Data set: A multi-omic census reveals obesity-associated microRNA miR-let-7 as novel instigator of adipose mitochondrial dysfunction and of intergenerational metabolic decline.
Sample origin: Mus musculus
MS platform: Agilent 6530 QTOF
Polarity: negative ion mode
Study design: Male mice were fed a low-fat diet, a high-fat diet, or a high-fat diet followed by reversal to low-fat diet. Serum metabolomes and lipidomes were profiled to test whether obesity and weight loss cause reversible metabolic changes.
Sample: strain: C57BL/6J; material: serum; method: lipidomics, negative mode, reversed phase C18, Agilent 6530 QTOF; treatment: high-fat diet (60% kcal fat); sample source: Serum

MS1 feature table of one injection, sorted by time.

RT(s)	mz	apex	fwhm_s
632	274.965	1.2e3	24
632	547.020	1.1e3	9
632	240.981	1.8e3	6
632	303.003	1.4e3	13
632	160.060	1.2e3	6
633	379.090	1.3e3	2
633	745.018	1.2e3	6
633	403.124	1.6e3	10
633	529.025	1.3e3	3
634	192.962	1.3e3	37
634	949.007	1.2e3	34
634	159.080	2.2e3	8
634	440.999	1.8e3	38
634	240.100	1.6e3	41
634	239.004	1.2e3	4
635	337.229	1.3e3	5
635	383.016	1.1e3	10
635	520.972	1.8e3	6
636	356.968	1.7e3	60
636	581.037	1.5e3	3
636	396.985	1.2e3	5
636	949.005	1.2e3	9
636	146.974	1.3e3	32
636	233.032	1.2e3	5
637	775.613	3.3e3	21
637	499.039	1.9e3	21
637	288.016	2.0e3	6
637	529.014	1.3e3	6
637	238.998	1.3e3	4
637	171.097	1.1e3	6
638	225.024	1.7e3	6
638	422.998	1.2e3	28
638	155.007	3.2e3	3
639	777.009	1.6e3	119
639	423.133	1.4e3	15
639	364.980	1.7e3	8
639	605.005	1.7e3	48
639	636.013	1.1e3	31
640	920.866	1.8e3	10
640	447.025	2.9e3	7
640	581.029	1.4e3	5
640	773.000	1.2e3	22
640	195.085	1.2e3	6
640	381.229	1.2e3	16
641	337.234	1.3e3	9
641	98.943	1.7e3	48
642	341.111	2.4e3	13
642	198.978	1.7e3	50
642	282.256	1.5e3	3
642	174.006	1.5e3	10
642	202.034	1.4e3	18
642	946.897	1.3e3	4
642	321.003	3.2e3	37
642	531.005	2.2e3	21
642	358.997	2.0e3	3
642	635.036	1.3e3	17
642	403.119	1.2e3	8
642	547.014	1.2e3	4
642	554.010	1.1e3	26
643	456.998	3.4e3	296
643	311.169	1.5e3	8
643	471.033	1.5e3	15
643	961.032	1.3e3	7
643	374.028	1.1e3	3
643	240.101	1.6e3	17
643	225.998	1.3e3	13
643	212.102	1.1e3	19
644	365.033	2.3e3	5
644	308.004	1.4e3	9
644	383.013	1.2e3	7
644	217.126	2.5e3	5
644	520.969	2.2e3	21
644	340.130	1.3e3	4
645	155.003	3.0e3	19
645	422.133	3.3e3	274
645	449.008	2.1e3	24
645	915.010	1.2e3	49
646	101.001	2.2e3	15
646	529.022	1.7e3	11
646	611.013	1.2e3	9
646	101.020	1.5e3	2
647	581.037	1.3e3	7
647	238.998	1.4e3	8
647	151.001	1.2e3	35
648	182.992	1.2e3	34
648	379.086	1.1e3	5
648	356.967	1.7e3	20
648	793.007	1.2e3	12
648	471.027	1.1e3	7
649	130.947	1.4e3	26
649	553.030	1.2e3	33
649	711.013	1.3e3	34
649	160.058	1.2e3	5
650	966.852	1.7e3	12
650	489.285	1.4e3	10
650	663.024	1.3e3	23
650	382.135	1.2e3	30
650	942.845	1.1e3	12
650	303.001	1.1e3	5
651	447.030	2.5e3	11
651	389.030	1.8e3	49
651	225.998	1.4e3	16
651	352.213	1.3e3	5
651	305.219	3.4e3	5
651	581.033	2.0e3	16
651	337.230	1.6e3	15
651	949.005	1.2e3	10
651	732.995	1.2e3	43
652	340.130	1.2e3	3
652	381.234	1.1e3	8
652	217.125	2.6e3	5
652	179.059	2.0e3	30
652	489.287	1.5e3	12
652	301.009	1.4e3	7
653	198.978	1.7e3	22
653	98.941	1.6e3	5
653	253.036	1.6e3	3
653	219.012	1.4e3	4
653	471.033	1.6e3	3
653	139.007	1.2e3	8
653	308.007	1.2e3	3
654	225.024	1.8e3	4
654	226.002	1.3e3	3
654	529.017	1.2e3	2
654	961.036	1.4e3	10
654	441.258	1.2e3	7
655	240.098	1.6e3	15
655	827.003	1.3e3	106
655	551.214	1.3e3	7
655	554.011	1.2e3	20
655	358.999	2.3e3	141
655	745.026	1.3e3	3
655	915.017	1.2e3	4
656	146.972	1.3e3	8
656	948.991	1.2e3	5
656	383.015	1.2e3	29
656	294.183	1.3e3	20
657	101.005	1.9e3	3
657	389.291	1.9e3	35
657	130.947	1.1e3	15
658	441.252	1.2e3	5
659	159.081	2.3e3	13
659	523.003	1.9e3	54
659	1079.988	1.2e3	3
659	274.964	1.1e3	6
659	622.008	1.2e3	9
660	202.032	1.3e3	14
660	294.181	1.2e3	6
660	155.005	2.9e3	3
660	301.012	1.5e3	22
660	663.032	1.2e3	3
660	464.138	1.1e3	14
661	341.113	1.9e3	11
661	225.025	1.8e3	9
661	282.976	1.9e3	38
661	221.001	1.7e3	43
661	340.127	1.5e3	29
662	396.988	1.1e3	71
662	958.972	1.1e3	35
662	198.041	1.1e3	6
662	422.997	1.4e3	65
663	489.294	1.2e3	7
663	379.097	1.1e3	5
663	390.005	1.7e3	52
663	401.133	1.4e3	6
663	471.032	1.3e3	8
663	441.258	1.3e3	5
663	195.084	1.1e3	8
664	159.081	2.3e3	7
664	101.000	2.2e3	11
664	529.015	1.4e3	4
664	859.011	1.4e3	115
664	469.277	1.1e3	5
665	217.124	2.4e3	8
665	423.135	1.5e3	13
665	813.009	1.4e3	7
665	611.015	1.3e3	9
665	478.994	1.8e3	7
665	446.981	1.5e3	7
665	635.031	1.3e3	37
666	421.159	2.7e3	27
666	341.116	2.1e3	6
666	142.120	1.4e3	21
666	138.021	1.3e3	7
666	169.064	1.2e3	44
666	373.204	1.2e3	10
667	499.038	1.8e3	12
667	531.011	1.6e3	3
667	192.964	1.3e3	2
667	745.013	1.4e3	15
667	1053.890	1.1e3	4
668	353.204	2.4e3	7
668	381.228	1.6e3	25
668	604.999	1.3e3	4
668	297.151	1.3e3	9
668	948.986	1.4e3	6
669	446.205	2.9e3	88
669	241.219	1.8e3	36
669	130.949	1.1e3	6
669	203.032	2.0e3	93
669	531.007	1.9e3	110
669	397.228	1.7e3	47
669	352.215	1.7e3	97
669	299.148	1.6e3	7
669	294.184	1.4e3	3
669	365.265	1.2e3	13
669	419.237	1.1e3	13
670	353.207	2.6e3	49
670	337.231	2.4e3	35
670	282.254	2.4e3	40
670	225.029	1.8e3	11
670	356.969	1.8e3	81
670	367.360	1.7e3	17
670	283.100	1.2e3	5
670	528.450	1.1e3	62
670	421.162	2.9e3	3
670	240.981	2.0e3	82
670	375.180	1.8e3	34
670	389.295	1.5e3	5
670	226.002	1.3e3	6
670	266.153	1.2e3	21
670	359.188	1.2e3	44
670	254.224	1.1e3	10
671	155.008	3.1e3	11
671	469.206	1.8e3	62
671	478.989	1.5e3	12
671	161.047	1.4e3	37
671	793.008	1.2e3	7
671	234.977	1.2e3	21
671	292.206	1.2e3	2
671	171.100	1.1e3	7
671	379.090	1.1e3	7
671	447.021	2.3e3	5
671	341.112	2.1e3	66
671	269.248	1.8e3	18
671	441.256	1.6e3	46
671	378.100	1.3e3	7
671	581.398	1.2e3	18
672	363.252	1.9e3	36
672	284.270	1.8e3	32
672	297.152	1.7e3	24
672	403.121	1.7e3	20
672	294.181	1.2e3	4
672	308.006	1.2e3	6
672	195.086	1.1e3	11
672	376.103	2.9e3	49
672	373.204	1.4e3	20
672	241.097	1.1e3	5
673	449.008	2.0e3	31
673	227.205	1.6e3	4
673	489.284	1.5e3	3
673	382.136	1.2e3	8
673	365.032	2.5e3	27
673	415.307	1.3e3	74
673	297.247	1.3e3	13
673	547.018	1.3e3	35
674	472.009	1.6e3	11
674	138.025	1.4e3	19
674	381.164	1.4e3	2
674	270.092	1.2e3	6
674	423.146	1.6e3	3
674	225.997	1.2e3	9
674	627.220	1.2e3	17
675	282.977	2.0e3	58
675	499.033	1.7e3	3
675	339.202	1.5e3	43
675	553.029	1.5e3	10
675	378.105	1.5e3	15
675	717.021	1.2e3	7
675	642.996	1.8e3	145
675	261.138	1.3e3	34
675	902.998	1.1e3	23
676	325.186	2.5e3	48
676	786.009	1.2e3	47
676	381.235	1.2e3	3
676	769.002	1.2e3	31
676	381.372	1.1e3	22
676	421.160	2.7e3	16
676	695.008	2.1e3	272
676	155.029	1.9e3	12
676	221.000	1.6e3	6
676	202.035	1.4e3	8
676	294.184	1.4e3	17
677	311.171	2.8e3	51
677	181.072	1.4e3	22
677	174.007	1.1e3	7
677	309.177	3.3e3	63
677	364.981	2.2e3	37
677	285.022	1.2e3	2
677	171.100	1.1e3	5
677	401.138	1.1e3	10
678	319.233	2.7e3	37
678	217.123	2.6e3	7
678	375.181	1.8e3	48
678	581.030	1.6e3	17
678	604.996	1.4e3	6
678	365.266	1.2e3	17
678	353.204	2.9e3	7
678	227.203	2.3e3	22
678	367.007	1.3e3	5
678	292.203	1.2e3	20
679	219.007	1.5e3	6
680	134.049	1.8e3	71
680	299.149	1.5e3	6
680	474.404	1.4e3	37
680	717.032	1.3e3	42
680	221.003	1.5e3	5
680	142.120	1.3e3	6
681	447.026	2.6e3	14
681	613.007	2.4e3	192
681	505.001	2.1e3	285
681	663.025	1.4e3	10
681	799.028	1.1e3	16
682	423.139	1.8e3	44
682	139.010	1.6e3	43
682	137.033	1.1e3	20
682	101.002	2.0e3	3
682	179.061	1.6e3	71
682	478.992	1.5e3	45
682	381.235	1.2e3	3
682	373.202	1.2e3	14
683	321.005	2.6e3	4
683	487.307	1.6e3	84
683	553.034	1.5e3	21
683	930.981	1.2e3	81
683	482.152	1.4e3	7
683	146.974	1.3e3	23
684	340.131	1.1e3	2
684	693.010	1.1e3	9
684	629.018	1.5e3	64
684	848.985	1.4e3	109
684	745.016	1.3e3	45
685	469.209	1.9e3	2
685	352.213	1.3e3	4
685	551.223	1.3e3	10
685	538.024	1.1e3	12
686	240.098	1.8e3	9
686	529.020	1.5e3	21
686	340.124	1.4e3	12
686	146.976	1.3e3	8
686	469.278	1.3e3	25
686	169.064	1.2e3	11
686	463.187	1.1e3	5
686	101.000	2.2e3	6
686	1079.980	1.4e3	76
686	301.013	1.3e3	5
686	464.140	1.2e3	10
687	389.292	1.8e3	19
687	635.030	1.4e3	12
687	482.155	1.2e3	5
687	274.965	1.2e3	9
687	271.089	1.1e3	5
687	130.946	1.2e3	22
688	221.004	1.5e3	3
688	401.136	1.4e3	5
688	693.020	1.1e3	4
688	382.132	1.1e3	12
688	217.123	2.5e3	3
688	605.004	1.4e3	22
688	142.120	1.3e3	10
688	156.030	1.1e3	9
689	813.014	1.5e3	48
689	611.016	1.3e3	27
689	219.012	1.3e3	6
689	447.027	2.5e3	3
689	867.009	2.1e3	136
691	269.248	1.2e3	5
691	421.156	2.1e3	4
691	155.030	2.0e3	12
691	282.980	1.7e3	5
691	403.122	1.6e3	36
691	198.044	1.1e3	10
691	504.133	1.1e3	66
692	288.019	2.8e3	19
692	159.080	2.4e3	5
692	353.207	2.2e3	25
692	381.227	1.2e3	5
692	195.088	1.1e3	11
692	650.994	1.2e3	14
692	874.030	1.1e3	30
693	155.003	2.9e3	26
693	489.287	1.3e3	10
693	212.101	1.2e3	30
694	225.024	1.8e3	6
694	383.013	1.2e3	10
694	274.965	1.1e3	5
694	560.994	1.7e3	160
694	240.980	1.5e3	8
694	130.946	1.3e3	20
694	636.017	1.2e3	7
695	98.943	2.0e3	88
695	421.159	2.0e3	9
695	627.215	1.2e3	15
695	397.228	1.1e3	28
695	1012.983	1.1e3	28
696	340.127	1.3e3	20
696	171.137	1.1e3	54
696	540.000	1.1e3	20
696	225.999	1.7e3	26
696	182.992	1.3e3	14
